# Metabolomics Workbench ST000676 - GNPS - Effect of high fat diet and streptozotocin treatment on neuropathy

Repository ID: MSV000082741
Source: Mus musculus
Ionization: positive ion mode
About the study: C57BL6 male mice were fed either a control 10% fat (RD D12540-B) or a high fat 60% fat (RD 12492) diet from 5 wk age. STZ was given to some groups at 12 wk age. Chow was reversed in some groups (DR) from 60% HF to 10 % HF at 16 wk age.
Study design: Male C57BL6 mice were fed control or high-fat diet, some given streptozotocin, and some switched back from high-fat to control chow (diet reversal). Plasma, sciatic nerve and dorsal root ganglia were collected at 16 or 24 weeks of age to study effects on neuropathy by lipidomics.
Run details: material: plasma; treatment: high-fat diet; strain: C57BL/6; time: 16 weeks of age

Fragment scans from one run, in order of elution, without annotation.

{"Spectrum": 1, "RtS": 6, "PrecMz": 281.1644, "ms2": [[121.0285, 363], [122.0314, 266], [123.0337, 293], [149.0228, 5581], [150.0261, 9224], [151.0284, 10000], [205.0856, 361], [206.0902, 759], [207.0913, 1902], [281.1660, 3250]]}

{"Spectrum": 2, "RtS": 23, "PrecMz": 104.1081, "ms2": [[58.0667, 1820], [58.0889, 56], [59.0750, 222], [60.0829, 2668], [62.0508, 74], [64.0171, 494], [104.1060, 10000]]}

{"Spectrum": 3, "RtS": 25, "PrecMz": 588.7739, "ms2": [[112.8950, 4939], [114.8927, 2260], [136.9393, 1910], [202.9681, 608], [212.8729, 686], [218.9432, 860], [234.9133, 1203], [252.8553, 684], [260.9259, 2515], [268.8302, 4122], [269.0013, 505], [270.8234, 752], [276.8997, 1721], [284.9713, 1313], [292.8744, 5980], [294.8720, 5865], [308.8502, 1158], [310.8464, 3723], [316.9190, 1432], [318.9226, 568], [332.8944, 872], [334.8973, 533], [390.8575, 604], [392.8493, 1482], [408.7884, 1956], [414.9004, 539], [424.7575, 1001], [424.7794, 534], [424.9381, 1910], [432.8398, 1292], [448.7982, 605], [448.9731, 704], [488.8173, 968], [490.8206, 10000], [506.7705, 2818], [506.9361, 2319]]}

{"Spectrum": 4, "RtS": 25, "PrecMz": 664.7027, "ms2": [[112.8949, 2169], [114.8911, 1445], [136.9392, 1321], [260.9355, 707], [268.8279, 1591], [270.8279, 2173], [276.8986, 1074], [278.8949, 831], [292.8770, 3391], [294.8716, 2493], [310.8435, 776], [316.9240, 1432], [318.9211, 819], [402.7208, 775], [408.8047, 790], [425.0538, 840], [426.7669, 1412], [466.7912, 674], [468.7845, 1725], [472.8375, 735], [482.9238, 1174], [484.7212, 1820], [484.9026, 790], [500.6869, 1526], [500.8747, 1334], [507.0454, 1260], [508.7589, 1259], [523.0197, 1621], [566.7123, 938], [566.7539, 4065], [566.8925, 894], [566.9230, 690], [582.7033, 707], [582.9073, 754], [605.0303, 3147], [664.7045, 10000]]}

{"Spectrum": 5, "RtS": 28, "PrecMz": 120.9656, "ms2": [[61.0688, 2581], [65.0390, 133], [65.0438, 802], [74.0624, 220], [77.0419, 862], [79.9921, 2107], [91.0570, 326], [93.0387, 82], [103.1102, 607], [105.0635, 175], [120.9669, 10000]]}

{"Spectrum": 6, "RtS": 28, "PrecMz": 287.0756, "ms2": [[78.9568, 350], [105.0754, 53], [112.8966, 356], [112.9059, 55], [114.8932, 442], [120.9673, 237], [122.9217, 379], [122.9642, 336], [123.0790, 57], [136.9408, 968], [138.9339, 61], [144.9265, 156], [156.0425, 86], [185.0314, 94], [201.0822, 583], [202.9678, 258], [203.1373, 74], [204.9261, 210], [204.9702, 1177], [210.1417, 75], [218.9397, 76], [226.9804, 52], [227.0176, 78], [242.9496, 107], [242.9641, 221], [245.1443, 160], [246.1513, 108], [251.2025, 82], [255.1088, 55], [269.1055, 57], [270.1341, 354], [270.1774, 85], [270.2191, 85], [270.2423, 85], [270.2714, 255], [287.0756, 10000]]}

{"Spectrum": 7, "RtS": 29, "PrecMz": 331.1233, "ms2": [[104.9928, 9473], [166.9511, 364], [271.1021, 10000], [287.0565, 274], [331.1229, 7583]]}

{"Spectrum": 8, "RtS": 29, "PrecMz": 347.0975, "ms2": [[120.9661, 10000], [287.0763, 7856], [347.0974, 4705]]}

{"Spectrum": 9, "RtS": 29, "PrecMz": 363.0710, "ms2": [[136.9399, 10000], [303.0505, 2910], [346.0145, 469], [363.0709, 1757]]}

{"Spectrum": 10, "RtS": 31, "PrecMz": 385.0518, "ms2": [[114.8944, 74], [119.9237, 60], [120.9673, 302], [136.9395, 2998], [138.9343, 97], [255.0197, 88], [287.0798, 242], [287.1236, 91], [287.1483, 152], [294.9807, 106], [302.9513, 132], [303.0522, 2900], [303.0982, 598], [303.1233, 702], [317.1182, 348], [324.0004, 140], [325.0314, 2336], [325.1122, 124], [338.9875, 76], [340.9803, 283], [343.0548, 96], [349.0172, 64], [367.9814, 208], [385.0547, 10000]]}

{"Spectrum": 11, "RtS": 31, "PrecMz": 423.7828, "ms2": [[114.8899, 274], [136.9778, 1796], [176.0651, 679], [196.1013, 1074], [197.9825, 719], [307.8996, 1346], [323.0461, 1839], [326.2141, 10000], [341.0644, 1417], [346.0230, 951], [347.0280, 5242], [347.0832, 477], [363.0412, 2925], [363.0687, 1462], [364.0672, 488], [364.1560, 1465], [365.2005, 978], [379.9656, 1995], [389.2769, 2018], [407.3050, 2065]]}

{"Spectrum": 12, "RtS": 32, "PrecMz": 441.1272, "ms2": [[90.0651, 674], [112.8942, 3235], [114.8955, 1777], [214.9291, 1042], [214.9496, 2010], [214.9773, 2084], [215.0336, 670], [215.0459, 4442], [215.0694, 695], [215.1036, 10000], [239.1508, 2198], [240.1629, 734], [277.0787, 3747], [342.7686, 1316], [359.0901, 4488], [359.1556, 449], [381.0966, 1387], [381.1289, 1387], [405.1852, 1431], [423.0782, 4142], [423.1839, 1949], [424.3272, 1465]]}

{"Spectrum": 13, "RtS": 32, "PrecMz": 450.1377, "ms2": [[133.0643, 489], [133.0844, 70], [134.0724, 153], [135.0856, 283], [149.0656, 74], [155.0699, 76], [224.0303, 347], [224.0470, 61], [244.9902, 63], [279.1239, 102], [297.1280, 105], [298.1285, 157], [299.1130, 70], [299.1384, 298], [305.0839, 248], [377.0832, 59], [389.9701, 60], [389.9818, 120], [389.9999, 120], [390.0264, 80], [390.1560, 120], [393.0761, 80], [394.0758, 161], [409.1537, 82], [409.1794, 82], [411.9821, 206], [414.1277, 82], [415.1924, 248], [415.2343, 83], [433.1553, 1353], [433.1902, 295], [433.2119, 395], [433.2258, 84], [433.3218, 295], [450.1356, 10000]]}

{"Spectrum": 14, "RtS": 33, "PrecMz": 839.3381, "ms2": [[425.1339, 6226], [453.1650, 10000], [839.3347, 1155]]}

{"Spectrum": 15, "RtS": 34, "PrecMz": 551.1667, "ms2": [[447.1171, 213], [453.1668, 10000]]}

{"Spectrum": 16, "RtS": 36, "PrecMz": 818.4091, "ms2": [[119.0852, 966], [135.0794, 257], [267.1227, 213], [281.1363, 563], [387.1796, 2937], [404.2047, 1855], [415.2107, 10000], [432.2379, 5654], [818.4111, 3179]]}

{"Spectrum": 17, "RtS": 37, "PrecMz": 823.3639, "ms2": [[409.1617, 2737], [437.1923, 10000], [453.1699, 256], [823.3641, 3872]]}

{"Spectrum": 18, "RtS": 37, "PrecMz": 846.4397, "ms2": [[119.0853, 1479], [135.0799, 580], [281.1377, 1471], [295.1162, 487], [397.1997, 507], [413.8907, 270], [415.2094, 10000], [432.2359, 6577], [846.4383, 2350]]}

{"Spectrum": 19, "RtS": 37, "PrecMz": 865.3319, "ms2": [[425.1407, 695], [437.1961, 715], [451.1520, 3804], [453.1656, 10000], [454.1750, 259], [455.1739, 308], [479.1604, 1901]]}

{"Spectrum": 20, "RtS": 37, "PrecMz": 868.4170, "ms2": [[453.1646, 10000], [454.1691, 9141]]}

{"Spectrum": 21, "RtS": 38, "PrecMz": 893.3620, "ms2": [[453.1666, 10000], [454.1686, 737], [478.1644, 636], [479.1624, 9297], [893.3607, 5459]]}

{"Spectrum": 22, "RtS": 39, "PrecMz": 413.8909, "ms2": [[88.1093, 441], [88.1206, 882], [102.1321, 2850], [111.0472, 990], [115.0516, 504], [119.0802, 1501], [119.0867, 10000], [120.0862, 515], [135.0788, 5460], [155.0917, 1170], [161.1030, 596], [263.1283, 5336], [266.0290, 767], [353.0258, 1765], [396.1826, 6546], [397.2034, 6086], [397.2368, 1874]]}

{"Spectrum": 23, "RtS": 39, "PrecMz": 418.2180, "ms2": [[105.0719, 124], [107.0866, 145], [108.0888, 109], [118.0773, 84], [119.0855, 3254], [120.0893, 3701], [121.0933, 1114], [122.0949, 95], [133.0654, 170], [134.0694, 179], [135.0798, 390], [136.0815, 288], [137.0881, 119], [147.0665, 78], [249.1145, 213], [267.1269, 113], [282.1371, 173], [284.1399, 87], [296.1228, 104], [297.1187, 111], [298.1214, 109], [327.1554, 140], [377.1288, 125], [383.2404, 261], [400.2237, 267], [401.1798, 84], [401.1949, 294], [401.3048, 103], [401.3516, 103], [418.2190, 10000]]}

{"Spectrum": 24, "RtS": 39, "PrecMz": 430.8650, "ms2": [[105.0707, 371], [107.0859, 257], [119.0845, 884], [120.0909, 263], [129.0523, 265], [133.0643, 10000], [135.0813, 361], [151.0792, 334], [213.0959, 237], [279.1231, 1930], [280.1255, 391], [297.1313, 8354], [396.1833, 351], [413.2066, 225], [414.1932, 1225], [415.2009, 295], [415.2169, 250]]}

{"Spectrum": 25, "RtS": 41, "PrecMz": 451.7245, "ms2": [[83.0478, 260], [145.1221, 229], [147.0149, 462], [147.1191, 347], [165.0315, 1040], [183.0420, 1289], [229.0003, 4685], [239.1458, 1473], [283.1668, 641], [299.1273, 330], [317.1898, 848], [379.1035, 927], [381.3203, 744], [399.2930, 381], [409.2793, 771], [410.1864, 579], [416.3314, 1230], [434.1330, 397], [434.1607, 2581], [434.3435, 992], [435.1468, 2119], [435.1684, 10000], [435.1950, 1357], [435.2174, 596], [435.2907, 2252]]}

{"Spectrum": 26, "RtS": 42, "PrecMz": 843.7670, "ms2": [[119.0863, 786], [281.1400, 838], [395.1929, 360], [397.1918, 206], [413.1854, 964], [413.2062, 1016], [415.2134, 8105], [427.1418, 214], [429.1379, 268], [429.2470, 607], [429.3161, 714], [430.1997, 500], [430.2248, 2413], [432.2361, 4409], [432.2823, 215], [437.1879, 829], [453.1693, 10000], [454.1719, 1984], [455.1688, 1913], [456.1551, 635], [456.1810, 534], [457.1739, 1724], [457.2011, 461], [458.1967, 277], [784.1825, 555], [784.2197, 290]]}

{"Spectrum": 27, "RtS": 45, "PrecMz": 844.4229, "ms2": [[119.0858, 986], [133.0636, 257], [263.1273, 645], [279.1200, 983], [281.1385, 427], [395.1815, 479], [413.1925, 3438], [415.2093, 10000], [430.2230, 3035], [432.2372, 5107], [453.1630, 1169], [454.1678, 1136], [457.1792, 248], [784.1794, 283], [844.4252, 4177]]}

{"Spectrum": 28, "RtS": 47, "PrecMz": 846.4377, "ms2": [[119.0853, 917], [135.0799, 327], [281.1380, 959], [295.1169, 236], [397.2005, 286], [415.2102, 10000], [432.2371, 2952], [846.4407, 1375]]}

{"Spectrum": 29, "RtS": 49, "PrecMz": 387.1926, "ms2": [[83.0505, 269], [105.0705, 234], [133.0647, 172], [175.0142, 2620], [227.0499, 290], [231.0760, 447], [258.0611, 246], [275.0667, 778], [313.1183, 834], [314.1212, 2886], [331.1292, 7725], [369.1900, 165], [370.1837, 4612], [387.1931, 10000]]}

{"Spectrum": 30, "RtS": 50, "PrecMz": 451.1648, "ms2": [[83.0486, 71], [117.0101, 86], [147.0210, 98], [165.0303, 225], [175.0136, 533], [181.0296, 55], [227.0493, 94], [231.0786, 139], [275.0664, 204], [313.1179, 137], [313.1365, 57], [321.0289, 211], [331.1286, 1862], [339.0316, 146], [347.0804, 59], [369.1814, 156], [377.0902, 784], [387.1941, 712], [395.0996, 1965], [410.1690, 59], [410.1826, 146], [433.1507, 855], [434.1588, 132], [434.1854, 88], [451.1598, 10000]]}
